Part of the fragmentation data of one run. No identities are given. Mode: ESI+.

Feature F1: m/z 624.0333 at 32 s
622.028 100
540.005 13
477.988 5
558.014 5
393.970 4
475.992 3
455.985 3
624.029 3
415.972 2
413.974 2

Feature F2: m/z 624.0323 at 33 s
622.028 100
540.005 12
477.989 5
558.015 4
475.991 3
624.032 3
393.970 3
455.986 3
415.973 2
413.977 2

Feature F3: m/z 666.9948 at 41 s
622.026 100
623.028 19
539.999 10
477.987 10
624.006 9
622.133 8
538.702 7
541.006 7
621.324 7
455.974 6

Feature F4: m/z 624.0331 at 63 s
622.029 100
540.005 12
477.988 5
558.015 4
393.968 3
475.993 3
624.032 2
455.984 2
413.976 2
415.971 2

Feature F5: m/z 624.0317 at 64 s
622.028 100
540.004 11
477.988 5
558.014 4
475.992 4
393.970 3
455.986 3
624.031 2
331.953 2
413.977 2

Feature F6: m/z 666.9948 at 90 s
622.026 100
623.028 15
558.008 11
540.008 8
602.017 7
393.960 6
355.193 6
173.122 6
507.738 5
394.967 5

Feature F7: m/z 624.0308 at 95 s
622.029 100
540.005 13
477.988 5
558.016 4
475.991 3
393.970 3
455.985 3
413.977 2
331.954 2
415.972 2

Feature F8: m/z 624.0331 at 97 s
622.029 100
540.005 14
477.989 5
558.015 5
475.992 3
393.970 3
455.986 3
413.975 2
624.032 2
541.006 2

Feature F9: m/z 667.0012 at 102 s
622.023 100
623.042 22
540.004 18
558.016 9
477.981 9
259.235 7
152.069 7
588.779 7
457.974 7
469.462 7

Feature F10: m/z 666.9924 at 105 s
622.030 100
623.026 13
540.011 12
531.388 7
602.012 7
296.196 6
457.980 6
326.778 6
638.976 6
328.894 6

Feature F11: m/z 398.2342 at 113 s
115.958 100
133.968 33
247.931 29
113.962 24
375.952 24
355.935 24
316.982 21
373.977 20
117.956 20
147.017 20

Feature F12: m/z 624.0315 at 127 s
622.029 100
540.005 12
477.990 6
558.016 4
393.971 4
475.993 3
455.988 3
624.032 3
415.972 2
413.975 2

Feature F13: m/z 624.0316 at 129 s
622.029 100
540.005 13
477.987 6
558.015 5
475.992 4
393.969 4
413.976 3
455.987 3
624.031 3
415.971 2

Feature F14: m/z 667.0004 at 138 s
622.022 100
540.003 34
623.031 26
475.984 15
197.179 13
472.253 11
618.771 10
347.210 10
432.798 10
270.953 10

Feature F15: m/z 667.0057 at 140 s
622.026 100
623.027 13
540.006 12
602.012 9
341.234 7
395.878 7
291.144 6
627.275 6
373.963 6
533.112 6

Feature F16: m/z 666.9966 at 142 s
622.022 100
540.002 22
623.025 10
558.006 10
457.910 9
413.991 9
457.967 8
619.938 8
561.523 8
319.045 7

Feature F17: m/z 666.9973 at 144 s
622.030 100
623.040 24
624.042 14
200.028 13
124.996 12
558.020 11
525.479 9
540.012 9
164.974 8
226.977 8

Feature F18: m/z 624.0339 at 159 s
622.029 100
540.005 13
477.990 6
558.015 5
393.970 4
475.993 4
624.032 3
455.987 3
413.977 2
415.974 2

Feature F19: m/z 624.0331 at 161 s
622.029 100
540.005 12
477.988 6
558.014 4
475.992 4
393.969 3
455.987 2
415.970 2
541.006 2
624.032 2

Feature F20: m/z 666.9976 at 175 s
622.022 100
540.003 32
623.033 27
540.015 19
387.253 14
519.980 14
331.944 13
544.856 13
624.128 12
647.468 12

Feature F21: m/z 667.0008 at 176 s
622.029 100
540.013 23
622.171 16
622.119 13
393.986 12
399.072 10
433.398 10
275.088 10
339.230 10
547.257 10

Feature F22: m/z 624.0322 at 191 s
622.029 100
540.006 14
477.988 5
558.017 5
393.970 4
475.991 4
455.986 3
624.035 3
415.971 3
413.978 2

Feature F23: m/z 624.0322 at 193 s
622.029 100
540.006 13
477.989 6
558.018 5
475.995 4
393.971 4
455.985 3
624.031 3
413.975 2
415.973 2

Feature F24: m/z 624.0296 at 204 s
622.028 100
540.005 13
558.016 5
477.989 5
393.971 3
624.035 3
475.995 3
455.984 3
415.971 2
331.955 2

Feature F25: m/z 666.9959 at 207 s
622.026 100
623.035 24
152.060 13
370.210 11
540.021 10
558.024 10
540.273 10
295.195 10
343.093 10
435.076 10

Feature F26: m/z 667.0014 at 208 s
622.027 100
623.073 21
152.056 15
540.012 15
623.029 14
601.994 14
519.967 12
474.753 11
400.993 10
316.360 10

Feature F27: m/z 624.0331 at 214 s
622.029 100
540.007 13
477.988 7
558.016 5
475.991 4
393.971 4
455.986 3
624.035 3
331.952 2
415.975 2

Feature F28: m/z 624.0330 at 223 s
622.028 100
540.005 14
477.988 6
558.016 5
393.970 5
475.993 4
455.986 3
624.033 3
413.976 3
415.971 2

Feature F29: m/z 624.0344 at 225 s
622.028 100
540.005 15
477.989 5
558.014 5
393.969 4
475.991 4
455.985 3
624.032 3
331.953 3
413.976 2

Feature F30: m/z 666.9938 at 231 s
622.028 100
623.033 22
602.025 15
624.030 13
520.017 13
172.128 12
616.395 12
613.059 11
514.542 11
359.254 11

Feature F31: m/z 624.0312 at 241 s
622.029 100
540.006 14
477.989 6
558.017 5
393.971 4
475.993 3
455.985 3
624.033 3
415.972 3
413.975 3

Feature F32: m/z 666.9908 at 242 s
622.030 100
623.038 25
393.968 15
323.220 12
624.040 12
367.134 11
291.945 11
495.274 10
556.293 10
378.142 10

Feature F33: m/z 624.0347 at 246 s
622.029 100
540.006 13
477.989 6
558.015 5
393.971 4
475.993 3
455.987 3
624.034 3
415.973 3
413.976 2

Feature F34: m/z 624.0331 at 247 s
622.029 100
540.005 13
477.989 6
558.013 5
393.969 4
475.994 4
455.985 3
624.030 3
413.975 3
331.953 3

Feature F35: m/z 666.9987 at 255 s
622.030 100
623.012 26
540.005 23
602.039 20
624.051 19
129.101 16
323.229 16
152.056 13
623.050 13
181.095 13

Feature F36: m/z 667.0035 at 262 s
622.026 100
540.001 16
623.078 15
623.036 15
558.015 13
622.555 13
376.975 13
645.927 13
499.090 13
334.946 12

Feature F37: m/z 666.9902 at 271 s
622.027 100
540.011 13
623.033 13
452.892 12
240.222 10
255.139 8
477.992 8
644.094 8
136.067 8
414.115 8

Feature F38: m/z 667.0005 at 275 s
622.022 100
623.031 17
539.993 12
602.008 11
522.617 10
630.301 10
587.015 10
131.064 9
200.141 9
213.092 9

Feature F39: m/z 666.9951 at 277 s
622.024 100
540.000 24
475.990 18
370.397 12
477.963 11
167.103 11
215.051 11
413.217 11
169.952 11
546.900 11

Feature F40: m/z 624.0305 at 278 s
622.028 100
540.006 14
477.990 6
558.016 5
393.972 4
475.993 3
455.986 3
624.030 3
331.952 3
413.975 2

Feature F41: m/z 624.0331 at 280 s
622.029 100
540.006 15
477.988 7
475.993 5
558.016 5
455.988 4
393.972 3
624.033 3
415.971 3
413.975 2

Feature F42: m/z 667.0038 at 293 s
622.022 100
623.027 21
498.181 11
540.157 11
150.074 10
289.949 10
319.788 10
134.071 10
355.231 10
104.050 9

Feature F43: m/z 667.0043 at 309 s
622.028 100
623.034 20
540.016 16
110.071 13
129.097 13
175.116 12
117.068 12
344.121 12
500.770 12
155.082 12

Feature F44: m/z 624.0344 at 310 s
622.029 100
540.007 14
477.988 8
558.016 7
455.987 4
393.967 3
475.992 3
624.029 3
415.973 2
413.976 2

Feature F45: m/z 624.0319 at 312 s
622.029 100
540.005 13
477.988 6
558.016 4
393.969 3
455.986 3
475.996 3
624.031 3
331.953 3
413.975 3

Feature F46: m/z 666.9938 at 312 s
622.033 100
393.978 25
623.030 22
540.002 16
136.060 15
365.676 15
295.150 14
229.078 14
286.079 13
129.107 13

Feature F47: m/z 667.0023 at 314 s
622.026 100
623.027 35
540.003 15
496.244 14
226.160 13
280.139 12
129.104 12
428.500 12
353.952 12
442.031 12

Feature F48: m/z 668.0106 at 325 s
622.032 100
129.105 19
623.031 15
151.084 14
173.131 11
350.146 9
558.012 8
602.016 8
171.073 8
185.105 8

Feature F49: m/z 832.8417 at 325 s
129.099 100
384.196 28
129.075 26
110.069 24
272.121 23
136.075 23
229.125 22
209.114 21
225.133 21
244.098 21

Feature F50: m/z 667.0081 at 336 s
622.027 100
539.997 18
214.093 17
129.100 15
136.075 14
415.967 14
406.256 13
341.236 12
120.078 12
550.233 12

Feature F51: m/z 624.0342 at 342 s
622.029 100
540.006 14
477.990 6
558.016 5
393.970 4
413.979 3
455.985 3
331.953 3
475.992 3
624.031 3

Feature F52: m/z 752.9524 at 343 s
129.102 100
215.102 37
120.080 35
457.264 32
121.085 28
186.132 28
621.815 26
632.334 25
183.118 25
241.134 24

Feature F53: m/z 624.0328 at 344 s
622.028 100
540.007 13
558.015 5
477.989 5
475.993 4
393.970 3
413.978 3
455.986 3
624.034 2
541.008 2

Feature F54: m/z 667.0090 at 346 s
622.028 100
540.004 22
602.028 15
359.236 13
326.976 11
152.055 11
186.966 11
475.516 10
631.799 10
585.326 10

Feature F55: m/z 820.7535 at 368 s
129.102 100
159.092 68
120.080 50
172.076 39
136.073 36
266.114 35
288.130 30
471.208 30
543.270 28
130.063 26

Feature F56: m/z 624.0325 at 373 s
622.028 100
540.006 14
477.989 9
558.014 6
393.971 5
475.994 4
413.976 4
455.989 3
331.953 3
415.971 3

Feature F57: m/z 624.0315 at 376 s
622.028 100
540.005 12
477.989 6
558.015 5
455.987 3
393.970 3
624.034 3
475.992 3
541.007 2
413.976 2

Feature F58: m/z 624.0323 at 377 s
622.029 100
540.005 16
477.989 6
393.971 5
558.018 5
475.994 4
455.986 3
624.033 3
413.976 3
331.954 3

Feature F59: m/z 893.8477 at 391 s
129.102 100
120.080 69
187.108 43
110.071 40
215.098 33
228.178 32
137.077 31
285.153 31
228.161 30
101.069 28

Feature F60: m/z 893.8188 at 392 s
129.101 100
120.080 75
136.079 47
187.108 36
244.095 30
243.132 29
215.104 26
357.181 23
159.090 22
185.062 18

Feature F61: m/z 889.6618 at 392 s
120.080 100
129.101 83
187.104 39
159.088 33
136.076 33
197.129 23
286.143 22
227.108 21
373.178 21
823.498 19

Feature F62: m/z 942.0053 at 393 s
129.102 100
120.080 88
197.134 67
201.123 42
242.152 40
136.073 37
157.096 32
159.090 31
216.100 29
225.119 28

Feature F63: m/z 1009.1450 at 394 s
120.079 100
129.101 59
823.498 46
716.436 43
216.095 43
824.005 38
259.103 38
889.013 35
242.146 32
840.377 28

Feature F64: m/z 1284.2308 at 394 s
129.100 100
120.080 79
1047.076 59
889.031 55
1048.083 41
940.057 36
823.474 34
823.502 32
996.564 31
889.521 30

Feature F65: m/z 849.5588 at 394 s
129.100 100
120.078 60
216.094 39
227.098 33
136.072 32
110.071 28
102.052 25
286.138 22
240.140 21
316.180 20

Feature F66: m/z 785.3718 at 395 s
120.079 100
129.101 79
216.095 30
716.436 25
716.937 24
187.141 23
102.054 21
215.136 21
356.143 19
259.102 18

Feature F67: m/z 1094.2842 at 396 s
120.079 100
129.101 64
259.102 52
216.098 47
823.513 43
716.936 38
136.074 36
997.049 36
121.085 35
197.124 35

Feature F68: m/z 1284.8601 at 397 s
129.102 100
120.081 61
1047.603 53
1047.101 49
823.509 44
889.523 43
630.421 33
403.163 32
716.438 31
996.577 30

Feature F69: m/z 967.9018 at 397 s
120.079 100
129.104 85
344.148 60
173.130 56
215.141 47
121.084 47
244.093 44
228.160 43
233.164 41
169.099 38

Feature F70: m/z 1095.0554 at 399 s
129.101 100
120.080 100
1047.104 81
716.449 80
823.514 77
102.055 64
259.106 58
716.931 57
824.011 57
216.099 56

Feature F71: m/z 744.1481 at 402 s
120.079 100
129.100 99
102.054 28
187.139 26
716.426 22
215.137 21
201.119 20
159.078 20
173.125 18
286.138 18

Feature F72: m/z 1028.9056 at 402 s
129.100 100
500.222 60
159.089 53
136.073 52
110.069 49
183.147 46
120.079 40
254.112 33
185.088 31
226.156 30

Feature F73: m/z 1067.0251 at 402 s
159.089 100
129.099 90
136.075 83
157.096 62
185.090 46
120.081 44
813.084 44
500.227 43
110.069 41
286.106 38

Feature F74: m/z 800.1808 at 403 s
129.100 100
136.073 70
159.090 61
110.069 60
120.079 53
183.147 45
130.062 38
201.122 20
312.152 18
609.570 17

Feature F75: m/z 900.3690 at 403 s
129.100 100
159.090 68
136.074 56
110.070 52
120.079 41
812.758 35
812.424 27
813.091 27
130.062 24
500.227 21

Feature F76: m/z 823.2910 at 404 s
129.100 100
136.075 78
159.090 62
130.064 49
120.078 49
110.069 48
812.760 43
183.147 30
813.089 28
812.431 22

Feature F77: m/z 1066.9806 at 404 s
129.101 100
159.089 73
812.772 71
136.072 69
120.078 63
312.152 60
185.091 54
110.070 53
812.424 48
813.093 47

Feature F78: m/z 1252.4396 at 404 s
129.100 100
159.091 75
213.085 67
120.078 63
812.437 55
110.070 48
130.102 47
136.074 46
813.086 46
270.137 43

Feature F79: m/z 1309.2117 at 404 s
129.101 100
136.075 96
159.090 88
812.741 80
110.068 70
213.089 66
371.171 56
500.231 56
272.119 54
312.161 53

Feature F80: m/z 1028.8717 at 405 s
129.101 100
159.093 72
120.080 62
136.075 35
812.757 35
185.089 32
213.088 30
201.089 29
812.428 28
110.072 28

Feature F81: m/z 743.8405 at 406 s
120.081 100
129.102 58
187.145 27
231.096 20
136.075 19
173.128 17
201.123 17
157.096 17
187.073 16
205.099 15

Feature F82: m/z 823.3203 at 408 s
129.102 100
136.075 69
110.071 52
159.091 50
120.080 43
130.065 35
812.773 30
812.444 28
169.098 21
211.144 21

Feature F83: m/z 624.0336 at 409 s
622.030 100
540.007 14
477.988 7
558.017 5
475.993 4
393.971 4
624.035 4
415.974 3
455.988 3
413.976 2

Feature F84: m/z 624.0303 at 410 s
622.029 100
540.006 15
477.988 7
558.016 5
393.971 5
475.994 4
455.988 3
331.957 2
415.975 2
624.031 2

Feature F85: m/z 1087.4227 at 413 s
120.080 100
129.102 89
824.019 52
889.523 50
216.098 45
477.245 42
204.085 38
1039.086 38
317.142 37
716.937 36

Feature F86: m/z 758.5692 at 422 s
129.102 100
136.076 69
110.071 65
120.083 49
132.079 33
234.118 28
237.130 25
209.107 24
244.138 24
404.204 24

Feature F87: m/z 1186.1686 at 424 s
244.092 100
470.231 73
136.077 70
120.080 61
216.100 56
235.100 49
357.142 47
357.180 45
133.063 44
229.111 43

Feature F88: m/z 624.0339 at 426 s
622.030 100
540.005 16
558.019 8
477.990 7
475.994 5
413.977 4
455.985 4
393.971 4
624.035 3
541.007 3

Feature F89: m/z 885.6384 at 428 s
120.080 100
159.091 91
129.101 79
136.076 60
213.088 36
110.068 29
130.064 21
173.124 20
187.071 20
823.506 19

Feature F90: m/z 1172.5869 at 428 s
159.092 100
120.080 59
110.072 40
136.074 37
227.102 31
129.102 30
330.164 25
226.113 24
187.104 23
815.421 22

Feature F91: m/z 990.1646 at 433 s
159.092 100
136.075 61
129.100 39
120.080 38
130.062 38
204.085 28
201.123 27
110.069 27
284.129 26
212.099 25

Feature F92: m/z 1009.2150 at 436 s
120.080 100
129.102 95
159.090 73
136.075 55
356.143 53
889.525 41
216.101 36
160.094 33
772.961 32
468.229 31

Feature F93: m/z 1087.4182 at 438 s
120.082 100
259.105 51
159.090 50
198.087 41
889.016 37
215.147 35
1047.600 33
659.017 32
736.789 32
101.071 32

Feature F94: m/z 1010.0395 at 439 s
120.079 100
129.102 64
216.096 29
201.123 28
159.094 27
717.450 21
259.106 17
136.072 16
289.153 15
970.519 15

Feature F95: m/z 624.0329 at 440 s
622.029 100
540.005 12
477.988 6
558.015 5
393.970 4
455.986 3
475.992 3
624.037 3
413.975 3
415.971 2

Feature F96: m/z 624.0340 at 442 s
622.029 100
540.007 17
477.989 7
558.016 6
455.989 5
393.971 4
475.994 4
413.976 3
624.030 3
415.973 3

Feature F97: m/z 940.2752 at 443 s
120.082 100
129.100 41
136.073 36
233.060 27
216.100 27
356.140 26
159.088 25
716.954 24
259.104 21
716.445 21

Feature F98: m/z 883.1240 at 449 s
120.080 100
129.101 54
216.099 34
716.439 34
173.129 27
213.085 25
233.095 23
159.085 23
201.124 22
228.132 22

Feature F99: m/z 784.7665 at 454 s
129.103 100
120.079 97
136.076 53
201.123 53
216.102 43
213.088 37
129.067 36
205.103 34
233.086 32
364.147 30

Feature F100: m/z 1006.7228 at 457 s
120.079 100
136.077 55
129.102 37
216.101 32
840.374 31
245.126 25
121.082 25
356.147 24
244.091 24
823.495 23

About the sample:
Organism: Homo sapiens
Acquired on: maXis
Study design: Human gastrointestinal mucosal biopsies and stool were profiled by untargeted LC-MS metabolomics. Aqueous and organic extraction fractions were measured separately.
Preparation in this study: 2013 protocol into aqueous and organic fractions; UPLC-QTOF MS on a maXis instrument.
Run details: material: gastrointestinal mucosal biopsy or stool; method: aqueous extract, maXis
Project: Human dataset
Keywords: Human, Gastrointestinal tract
